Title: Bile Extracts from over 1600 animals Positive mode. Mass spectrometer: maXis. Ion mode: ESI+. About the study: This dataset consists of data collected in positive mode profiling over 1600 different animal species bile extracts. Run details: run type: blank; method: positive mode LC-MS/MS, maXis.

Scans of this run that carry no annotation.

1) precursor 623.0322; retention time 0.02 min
ms2 = [(267.9389,0.04),(269.9388,0.05),(287.9434,0.05),(289.9432,0.06),(290.9292,0.04),(291.9373,0.05),(329.9569,0.05),(331.9530,0.11),(333.9480,0.04),(351.9607,0.08),(353.9580,0.06),(373.9652,0.05),(393.9702,0.21),(395.9659,0.05),(411.9850,0.04),(413.9745,0.15),(415.9715,0.15),(416.9625,0.04),(455.9857,0.19),(457.9806,0.08),(475.9946,0.23),(477.9880,0.41),(478.9809,0.05),(540.0063,1.00),(541.0060,0.13),(558.0193,0.34),(559.0206,0.04),(623.0311,0.95)]

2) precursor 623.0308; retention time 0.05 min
ms2 = [(125.9913,0.05),(204.9737,0.04),(267.9411,0.06),(269.9370,0.04),(274.9341,0.05),(287.9520,0.07),(289.9431,0.09),(290.9325,0.04),(291.9340,0.04),(311.9455,0.03),(329.9574,0.06),(331.9517,0.14),(333.9497,0.06),(349.9625,0.05),(351.9574,0.11),(353.9525,0.05),(371.9712,0.05),(373.9637,0.04),(393.9689,0.24),(395.9658,0.06),(411.9799,0.05),(413.9770,0.14),(414.9622,0.03),(415.9713,0.13),(455.9880,0.23),(457.9803,0.07),(475.9920,0.26),(477.9886,0.47),(478.9808,0.06),(540.0043,1.00),(541.0080,0.13),(558.0163,0.36),(559.0140,0.04),(623.0301,0.96)]

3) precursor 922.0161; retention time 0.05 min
ms2 = [(626.9558,0.04),(922.0150,1.00)]

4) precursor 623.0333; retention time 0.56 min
ms2 = [(125.9909,0.05),(204.9751,0.04),(287.9437,0.03),(289.9419,0.06),(290.9231,0.05),(291.9383,0.05),(329.9533,0.03),(331.9517,0.12),(351.9570,0.07),(352.9426,0.03),(353.9550,0.06),(373.9649,0.04),(391.9721,0.03),(393.9680,0.24),(395.9654,0.04),(413.9767,0.13),(415.9751,0.16),(455.9864,0.18),(457.9764,0.08),(475.9921,0.25),(477.9907,0.37),(478.9853,0.06),(540.0070,1.00),(541.0079,0.12),(558.0167,0.32),(559.0092,0.04),(623.0322,0.91)]

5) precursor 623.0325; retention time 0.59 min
ms2 = [(125.9919,0.03),(248.9795,0.04),(267.9422,0.03),(269.9370,0.04),(287.9485,0.06),(289.9460,0.05),(290.9273,0.03),(291.9291,0.03),(309.9487,0.03),(311.9515,0.03),(329.9617,0.04),(331.9523,0.12),(333.9491,0.04),(351.9612,0.07),(353.9549,0.05),(371.9694,0.03),(373.9721,0.04),(391.9698,0.04),(393.9722,0.16),(395.9681,0.04),(411.9791,0.03),(413.9772,0.14),(415.9742,0.11),(455.9873,0.18),(457.9877,0.04),(475.9967,0.15),(477.9908,0.33),(478.9708,0.03),(540.0060,1.00),(541.0094,0.10),(558.0168,0.31),(559.0198,0.04),(623.0311,0.81)]

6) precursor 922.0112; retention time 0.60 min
ms2 = [(301.1448,0.10),(303.0830,0.05),(789.9697,0.06),(922.0173,1.00)]

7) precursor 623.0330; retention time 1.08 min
ms2 = [(245.9389,0.04),(269.9347,0.04),(287.9462,0.05),(289.9427,0.09),(290.9304,0.04),(291.9383,0.04),(331.9529,0.11),(333.9493,0.04),(351.9583,0.08),(353.9585,0.05),(373.9608,0.04),(393.9694,0.25),(395.9638,0.05),(413.9741,0.16),(414.9611,0.04),(415.9671,0.12),(416.9603,0.03),(455.9857,0.23),(457.9784,0.07),(475.9925,0.23),(477.9915,0.41),(478.9886,0.07),(519.9999,0.04),(540.0073,0.98),(541.0079,0.11),(558.0165,0.33),(559.0148,0.04),(623.0316,1.00)]

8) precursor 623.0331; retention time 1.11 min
ms2 = [(125.9904,0.04),(204.9746,0.05),(248.9841,0.04),(269.9342,0.06),(274.9360,0.04),(287.9503,0.05),(289.9392,0.06),(290.9263,0.07),(291.9398,0.06),(309.9521,0.04),(311.9461,0.03),(331.9486,0.11),(333.9533,0.04),(351.9618,0.08),(352.9455,0.03),(353.9528,0.05),(373.9614,0.04),(393.9718,0.25),(395.9672,0.05),(413.9763,0.16),(415.9717,0.14),(416.9750,0.04),(455.9880,0.22),(457.9841,0.06),(475.9920,0.25),(477.9887,0.38),(478.9853,0.07),(540.0054,1.00),(541.0122,0.14),(558.0178,0.35),(559.0059,0.04),(602.0212,0.03),(623.0329,0.98)]

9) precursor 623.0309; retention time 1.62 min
ms2 = [(247.9302,0.04),(248.9807,0.04),(267.9408,0.04),(269.9308,0.04),(287.9484,0.06),(289.9440,0.08),(290.9287,0.07),(291.9363,0.04),(309.9547,0.04),(311.9503,0.05),(329.9539,0.04),(331.9532,0.13),(333.9442,0.04),(351.9598,0.09),(353.9536,0.06),(373.9615,0.05),(393.9706,0.26),(395.9639,0.04),(413.9781,0.18),(414.9734,0.04),(415.9684,0.14),(455.9875,0.21),(457.9895,0.05),(475.9916,0.27),(476.9899,0.03),(477.9888,0.43),(478.9896,0.06),(540.0051,0.98),(541.0059,0.12),(558.0153,0.33),(559.0267,0.05),(623.0306,1.00)]

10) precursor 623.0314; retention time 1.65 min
ms2 = [(125.9901,0.04),(204.9735,0.04),(245.9372,0.04),(247.9378,0.04),(269.9364,0.04),(270.9794,0.03),(274.9280,0.04),(287.9502,0.04),(289.9446,0.10),(290.0095,0.03),(290.9257,0.04),(291.9375,0.04),(292.9212,0.03),(329.9602,0.04),(331.9526,0.11),(333.9452,0.04),(349.9632,0.03),(351.9597,0.07),(353.9555,0.05),(373.9613,0.04),(391.9733,0.03),(393.9706,0.21),(395.9653,0.04),(413.9762,0.15),(415.9692,0.10),(455.9859,0.21),(457.9828,0.08),(475.9925,0.24),(477.9886,0.38),(478.9922,0.04),(540.0053,1.00),(541.0114,0.11),(558.0133,0.30),(559.0243,0.03),(623.0318,0.85)]

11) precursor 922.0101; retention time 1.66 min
ms2 = [(210.1166,0.05),(301.9223,0.05),(409.1137,0.05),(622.0479,0.05),(790.0084,0.05),(922.0214,1.00)]

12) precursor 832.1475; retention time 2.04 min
ms2 = [(209.1122,0.09),(210.1050,0.05),(211.1300,1.00),(212.1332,0.10),(339.2221,0.05),(644.0226,0.15),(645.0136,0.06)]

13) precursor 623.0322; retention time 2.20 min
ms2 = [(125.9897,0.04),(204.9730,0.04),(289.9420,0.08),(290.9273,0.03),(291.9379,0.04),(309.9478,0.03),(311.9454,0.04),(329.9576,0.03),(331.9521,0.14),(351.9575,0.08),(352.9447,0.03),(353.9549,0.05),(373.9637,0.03),(393.9712,0.22),(395.9630,0.04),(413.9742,0.16),(415.9709,0.11),(455.9842,0.18),(456.9927,0.03),(457.9842,0.07),(475.9949,0.23),(477.9912,0.40),(478.9870,0.07),(540.0070,1.00),(541.0069,0.09),(558.0151,0.31),(559.0225,0.05),(623.0314,1.00)]

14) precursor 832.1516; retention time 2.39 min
ms2 = [(209.0082,0.05),(209.1141,0.65),(210.1200,0.13),(211.1274,1.00),(212.1345,0.06),(213.1415,0.04),(644.0014,0.11),(687.1287,0.04),(829.0259,0.04)]

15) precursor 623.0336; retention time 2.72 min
ms2 = [(287.9465,0.05),(289.9369,0.06),(290.9319,0.04),(311.9501,0.04),(329.9535,0.05),(331.9518,0.11),(333.9528,0.04),(351.9590,0.07),(371.9654,0.04),(393.9714,0.23),(395.9655,0.06),(411.9821,0.04),(413.9767,0.12),(415.9743,0.13),(455.9887,0.23),(457.9814,0.06),(475.9939,0.23),(477.9889,0.38),(478.9904,0.05),(540.0054,1.00),(541.0109,0.12),(558.0157,0.34),(559.0093,0.05),(623.0300,0.99)]

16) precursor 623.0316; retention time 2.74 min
ms2 = [(125.9897,0.04),(168.0040,0.03),(269.9353,0.03),(287.9476,0.04),(289.9431,0.07),(290.9279,0.05),(291.9363,0.04),(292.9213,0.04),(329.9613,0.05),(331.9542,0.11),(351.9569,0.06),(352.9443,0.03),(353.9522,0.04),(393.9702,0.26),(395.9695,0.03),(413.9742,0.13),(414.9616,0.04),(415.9744,0.14),(455.9865,0.16),(457.9886,0.08),(475.9929,0.21),(477.9891,0.37),(478.9890,0.05),(540.0045,0.92),(541.0090,0.10),(558.0160,0.32),(623.0318,1.00)]

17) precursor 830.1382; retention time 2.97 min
ms2 = [(207.0984,0.08),(209.1151,1.00),(210.1161,0.07),(211.0998,0.06),(211.1300,0.35),(213.1103,0.06),(294.9010,0.05),(339.1924,0.04),(482.8046,0.05),(644.0093,0.15)]

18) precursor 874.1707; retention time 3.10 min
ms2 = [(193.1214,0.88),(194.1212,0.23),(211.1324,0.06),(243.0856,0.06),(251.0995,0.05),(253.1356,1.00),(254.1398,0.11),(255.1501,0.09),(299.0580,0.06),(643.9877,0.21),(644.0200,0.41),(645.0129,0.11),(654.7236,0.06)]

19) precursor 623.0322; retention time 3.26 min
ms2 = [(204.9753,0.05),(248.9791,0.03),(269.9388,0.04),(289.9420,0.09),(290.9309,0.06),(291.9375,0.04),(311.9470,0.04),(329.9600,0.05),(331.9541,0.11),(351.9546,0.07),(353.9563,0.04),(391.9774,0.04),(393.9714,0.20),(395.9672,0.04),(413.9753,0.11),(415.9739,0.15),(416.9543,0.03),(455.9863,0.19),(457.9809,0.06),(475.9958,0.23),(477.9872,0.33),(478.9942,0.04),(540.0057,1.00),(541.0086,0.12),(558.0190,0.29),(559.0234,0.04),(602.0272,0.04),(623.0313,0.96)]

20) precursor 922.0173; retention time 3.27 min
ms2 = [(209.0477,0.06),(301.0128,0.06),(321.9267,0.05),(382.8307,0.05),(604.4277,0.05),(616.1614,0.05),(922.0126,1.00)]

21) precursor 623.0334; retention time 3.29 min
ms2 = [(125.9892,0.04),(204.9758,0.03),(245.9374,0.05),(269.9398,0.05),(274.9323,0.05),(287.9484,0.07),(289.9432,0.09),(290.9321,0.06),(291.9370,0.04),(329.9565,0.03),(331.9507,0.11),(333.9478,0.04),(351.9631,0.10),(353.9532,0.03),(371.9630,0.03),(373.9667,0.04),(391.9768,0.03),(393.9684,0.22),(395.9672,0.03),(413.9763,0.12),(415.9717,0.11),(455.9855,0.17),(457.9818,0.07),(475.9971,0.21),(477.9901,0.34),(478.9896,0.04),(540.0070,1.00),(541.0095,0.13),(558.0181,0.36),(559.0126,0.04),(623.0319,0.91)]

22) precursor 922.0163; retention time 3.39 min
ms2 = [(239.0629,0.05),(299.1272,0.05),(305.2050,0.05),(396.2377,0.05),(644.0155,0.07),(790.0237,0.06),(804.1444,0.05),(813.1030,0.05),(922.0132,1.00)]

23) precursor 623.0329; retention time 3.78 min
ms2 = [(125.9920,0.03),(204.9740,0.03),(245.9314,0.03),(248.9842,0.04),(269.9352,0.04),(274.9316,0.04),(287.9478,0.03),(289.9438,0.10),(290.9277,0.05),(291.9372,0.04),(309.9586,0.03),(311.9485,0.03),(329.9530,0.05),(331.9550,0.09),(333.9496,0.05),(351.9588,0.09),(352.9434,0.05),(353.9564,0.05),(373.9595,0.05),(391.9748,0.03),(393.9682,0.20),(395.9593,0.04),(413.9776,0.17),(415.9716,0.12),(455.9877,0.22),(457.9747,0.07),(475.9943,0.26),(477.9911,0.36),(478.9782,0.04),(540.0043,1.00),(541.0067,0.12),(558.0152,0.32),(623.0292,0.93)]

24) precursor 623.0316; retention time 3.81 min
ms2 = [(247.9326,0.03),(269.9369,0.04),(287.9446,0.04),(289.9450,0.06),(290.9303,0.05),(291.9348,0.04),(311.9424,0.04),(331.9544,0.11),(333.9506,0.04),(351.9584,0.08),(352.9460,0.03),(353.9562,0.04),(373.9666,0.05),(393.9701,0.24),(395.9661,0.05),(413.9755,0.10),(415.9717,0.13),(416.9590,0.04),(455.9841,0.17),(457.9809,0.08),(475.9949,0.22),(477.9897,0.36),(478.9891,0.04),(540.0067,1.00),(541.0078,0.15),(558.0165,0.32),(559.0097,0.05),(623.0317,0.89)]

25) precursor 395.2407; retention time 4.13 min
ms2 = [(181.1166,0.03),(207.1067,0.02),(209.1269,0.02),(223.0536,0.02),(225.0194,0.03),(225.1094,1.00),(226.1088,0.14),(335.1905,0.03),(393.2133,0.07),(395.2386,0.57)]

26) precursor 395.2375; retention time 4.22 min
ms2 = [(181.0455,0.04),(183.0295,0.04),(223.0868,0.06),(225.1090,1.00),(226.0851,0.03),(226.1153,0.08),(235.1332,0.04),(309.0927,0.04),(335.1731,0.03),(377.1959,0.04),(393.1493,0.05),(393.2178,0.22),(395.2319,0.51)]

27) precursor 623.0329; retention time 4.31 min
ms2 = [(125.9916,0.04),(204.9719,0.04),(245.9373,0.04),(269.9354,0.04),(287.9489,0.04),(289.9427,0.06),(290.9247,0.04),(291.9374,0.04),(292.9257,0.04),(329.9557,0.04),(331.9515,0.13),(333.9491,0.04),(351.9621,0.08),(353.9515,0.06),(373.9659,0.04),(393.9694,0.24),(395.9657,0.03),(413.9753,0.16),(415.9722,0.14),(455.9871,0.21),(457.9825,0.06),(475.9936,0.24),(477.9893,0.39),(478.9838,0.04),(540.0057,0.99),(541.0089,0.10),(558.0167,0.32),(559.0204,0.05),(623.0326,1.00)]

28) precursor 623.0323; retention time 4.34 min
ms2 = [(125.9912,0.04),(204.9766,0.03),(248.9800,0.04),(269.9379,0.04),(274.9348,0.04),(287.9486,0.04),(289.9449,0.07),(290.9232,0.06),(291.9359,0.05),(331.9543,0.16),(333.9497,0.05),(349.9574,0.05),(351.9560,0.07),(353.9543,0.05),(373.9648,0.07),(393.9702,0.22),(395.9662,0.04),(413.9767,0.18),(415.9742,0.16),(455.9851,0.22),(457.9864,0.06),(475.9964,0.23),(477.9890,0.39),(478.9944,0.07),(496.0047,0.04),(540.0065,1.00),(541.0011,0.12),(558.0166,0.36),(559.0195,0.05),(623.0312,0.95)]

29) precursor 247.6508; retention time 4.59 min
ms2 = [(95.0789,0.08),(105.0663,0.33),(107.0841,0.18),(109.1071,0.09),(119.0861,0.08),(121.1038,0.05),(123.0805,0.07),(123.1099,0.06),(132.0947,0.08),(133.0995,0.08),(138.0219,1.00),(140.0239,0.07),(143.0383,0.07),(145.0947,0.12),(147.1173,0.14),(149.1278,0.11),(155.9806,0.07),(156.0320,0.68),(158.0275,0.11),(159.1067,0.08),(161.1289,0.34),(163.1479,0.07),(173.1326,0.08),(175.1438,0.10),(177.1284,0.12),(185.0906,0.06),(185.1250,0.07),(186.1335,0.07),(187.1351,0.08),(189.1555,0.06),(192.0317,0.24),(199.1491,0.06),(201.1631,0.17),(202.1649,0.06),(203.1813,0.06),(225.1628,0.06)]

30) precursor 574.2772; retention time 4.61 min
ms2 = [(113.0756,0.01),(142.9412,0.05),(153.1218,0.01),(161.1325,0.02),(197.1183,0.02),(199.1371,0.01),(255.2144,0.01),(376.1315,0.02),(393.1183,0.02),(402.0593,0.01),(433.1837,0.01),(456.2879,0.01),(474.3281,0.01),(489.9892,0.01),(491.3293,0.14),(492.3301,0.07),(493.3315,0.03),(494.3382,0.01),(532.2451,0.02),(538.2443,0.02),(541.7663,0.01),(574.2743,1.00)]

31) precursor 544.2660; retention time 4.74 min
ms2 = [(109.0958,0.02),(121.1038,0.02),(211.1439,0.02),(245.9841,0.02),(299.1155,0.02),(315.0637,0.02),(361.1759,0.02),(526.2276,0.03),(527.2635,0.02),(544.2668,1.00)]

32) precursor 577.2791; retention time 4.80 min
ms2 = [(142.9385,0.16),(144.9298,0.01),(159.1143,0.01),(160.9538,0.01),(167.0209,0.01),(183.9603,0.01),(349.0702,0.01),(381.2989,0.01),(399.3062,0.01),(400.3355,0.01),(418.3259,0.01),(437.6695,0.01),(457.3164,0.01),(458.3109,0.01),(461.2200,0.01),(461.3012,0.03),(462.2974,0.01),(475.3241,0.01),(475.3514,0.01),(476.3238,0.01),(477.3470,0.01),(478.2801,0.01),(521.2729,0.01),(532.3139,0.01),(538.2644,0.02),(539.2417,0.01),(540.1976,0.01),(571.2002,0.01),(573.0237,0.01),(574.2350,0.01),(574.2956,0.01),(575.3060,0.02),(575.3618,0.01),(577.2762,1.00)]

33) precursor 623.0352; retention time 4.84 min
ms2 = [(125.9918,0.07),(168.0046,0.04),(204.9734,0.05),(267.9425,0.04),(269.9379,0.05),(287.9447,0.04),(288.9436,0.04),(289.9427,0.08),(292.9214,0.04),(329.9567,0.07),(331.9540,0.17),(333.9534,0.05),(349.9597,0.06),(351.9597,0.11),(352.9484,0.05),(353.9464,0.05),(373.9590,0.05),(393.9696,0.24),(395.9646,0.04),(411.9813,0.05),(413.9748,0.19),(415.9714,0.19),(455.9846,0.22),(457.9817,0.06),(475.9936,0.21),(477.9875,0.41),(478.9855,0.06),(494.0135,0.04),(540.0061,1.00),(541.0121,0.12),(558.0192,0.37),(559.0157,0.10),(623.0341,1.00)]

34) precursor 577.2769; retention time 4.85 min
ms2 = [(109.1041,0.01),(133.1004,0.01),(135.0786,0.01),(136.1070,0.01),(142.9385,0.14),(147.9998,0.02),(160.9473,0.01),(230.1154,0.01),(250.1917,0.01),(271.2087,0.01),(289.1816,0.01),(317.1253,0.01),(351.3078,0.01),(363.3097,0.01),(381.3200,0.01),(382.3199,0.01),(444.2943,0.01),(457.3235,0.02),(460.2585,0.01),(461.2969,0.02),(462.3132,0.01),(475.3119,0.01),(475.3555,0.01),(477.3430,0.01),(526.2896,0.02),(544.2558,0.01),(557.2689,0.01),(559.2343,0.01),(574.2621,0.02),(575.2709,0.01),(575.3231,0.01),(577.2789,1.00)]

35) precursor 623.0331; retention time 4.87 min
ms2 = [(125.9904,0.06),(245.9408,0.03),(248.9774,0.03),(269.9383,0.04),(274.9355,0.04),(287.9464,0.05),(289.9435,0.09),(290.9261,0.04),(291.9392,0.06),(311.9475,0.04),(329.9605,0.04),(331.9532,0.14),(333.9487,0.05),(351.9627,0.09),(353.9601,0.07),(354.9467,0.04),(371.9675,0.03),(373.9670,0.06),(391.9774,0.05),(393.9704,0.17),(395.9600,0.06),(411.9828,0.04),(413.9790,0.14),(415.9751,0.13),(416.9659,0.04),(455.9864,0.19),(456.9886,0.03),(457.9864,0.06),(475.9931,0.23),(477.9893,0.39),(478.9871,0.04),(540.0057,1.00),(541.0049,0.09),(558.0164,0.34),(559.0213,0.03),(623.0305,0.79)]

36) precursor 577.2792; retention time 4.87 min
ms2 = [(107.0834,0.01),(126.0202,0.01),(142.9381,0.14),(148.0026,0.04),(148.9853,0.02),(149.0858,0.01),(160.9316,0.01),(166.0060,0.01),(213.1449,0.01),(241.1717,0.01),(250.0894,0.01),(255.1928,0.01),(291.2275,0.01),(407.1976,0.01),(457.3222,0.04),(477.3095,0.01),(526.2896,0.06),(538.1870,0.01),(538.2421,0.01),(544.3010,0.01),(556.2485,0.01),(562.3187,0.01),(574.2686,0.01),(575.1563,0.01),(575.2310,0.01),(575.3121,0.02),(577.2771,1.00)]

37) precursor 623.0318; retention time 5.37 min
ms2 = [(125.9917,0.06),(204.9742,0.06),(246.9229,0.04),(287.9375,0.04),(289.9463,0.07),(290.9298,0.07),(291.9251,0.04),(292.9212,0.05),(311.9516,0.10),(329.9597,0.06),(331.9539,0.17),(333.9507,0.06),(349.9634,0.08),(351.9581,0.09),(352.9367,0.04),(353.9525,0.07),(354.9439,0.04),(371.9654,0.07),(373.9635,0.10),(391.9770,0.05),(393.9725,0.32),(395.9690,0.05),(411.9795,0.04),(413.9731,0.22),(415.9760,0.14),(437.1886,0.08),(455.9842,0.27),(457.9717,0.05),(475.9872,0.24),(477.9891,0.52),(479.0011,0.07),(540.0035,0.98),(541.0110,0.15),(558.0142,0.40),(559.0215,0.06),(623.0293,1.00)]

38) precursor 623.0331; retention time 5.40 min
ms2 = [(125.9936,0.06),(204.9717,0.06),(245.9392,0.05),(269.9388,0.04),(287.9460,0.06),(289.9370,0.05),(290.9270,0.04),(291.9389,0.06),(292.9193,0.04),(309.9466,0.04),(311.9393,0.04),(329.9511,0.04),(331.9514,0.13),(333.9508,0.05),(351.9611,0.09),(352.9460,0.03),(353.9533,0.06),(354.9445,0.05),(391.9742,0.04),(393.9676,0.31),(395.9681,0.05),(411.9805,0.03),(413.9782,0.17),(415.9698,0.15),(437.1939,0.10),(438.1958,0.04),(455.9828,0.19),(457.9827,0.09),(475.9935,0.24),(477.9874,0.36),(478.9838,0.05),(540.0067,1.00),(541.0030,0.16),(558.0178,0.32),(559.0208,0.03),(623.0283,0.84)]

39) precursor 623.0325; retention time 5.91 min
ms2 = [(125.9936,0.04),(204.9740,0.04),(247.9349,0.06),(267.9444,0.04),(269.9346,0.04),(287.9518,0.05),(289.9430,0.06),(290.9109,0.04),(291.9354,0.05),(311.9420,0.04),(329.9526,0.04),(331.9530,0.14),(333.9503,0.04),(351.9541,0.09),(352.9461,0.05),(353.9579,0.05),(373.9704,0.04),(391.9813,0.05),(393.9697,0.26),(395.9601,0.04),(413.9741,0.15),(415.9657,0.16),(455.9908,0.21),(456.9999,0.03),(457.9799,0.09),(475.9908,0.21),(477.9861,0.40),(478.9878,0.07),(494.0006,0.05),(540.0057,1.00),(541.0125,0.11),(557.9468,0.04),(558.0135,0.38),(559.0179,0.05),(623.0279,0.77)]

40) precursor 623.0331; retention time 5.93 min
ms2 = [(125.9886,0.03),(245.9359,0.04),(269.9318,0.04),(287.9490,0.07),(289.9432,0.09),(290.9216,0.04),(291.9383,0.04),(309.9501,0.04),(311.9491,0.04),(329.9576,0.06),(331.9549,0.13),(332.9377,0.04),(333.9518,0.06),(336.9493,0.04),(351.9625,0.12),(352.9422,0.03),(353.9561,0.06),(371.9745,0.04),(373.9655,0.07),(393.9727,0.25),(413.9772,0.20),(415.9682,0.13),(416.9630,0.04),(455.9865,0.28),(456.9859,0.03),(457.9851,0.07),(475.9937,0.22),(476.9850,0.04),(477.9918,0.46),(478.9761,0.07),(540.0060,1.00),(541.0042,0.10),(558.0189,0.37),(559.0023,0.04),(559.0305,0.04),(623.0284,0.83)]
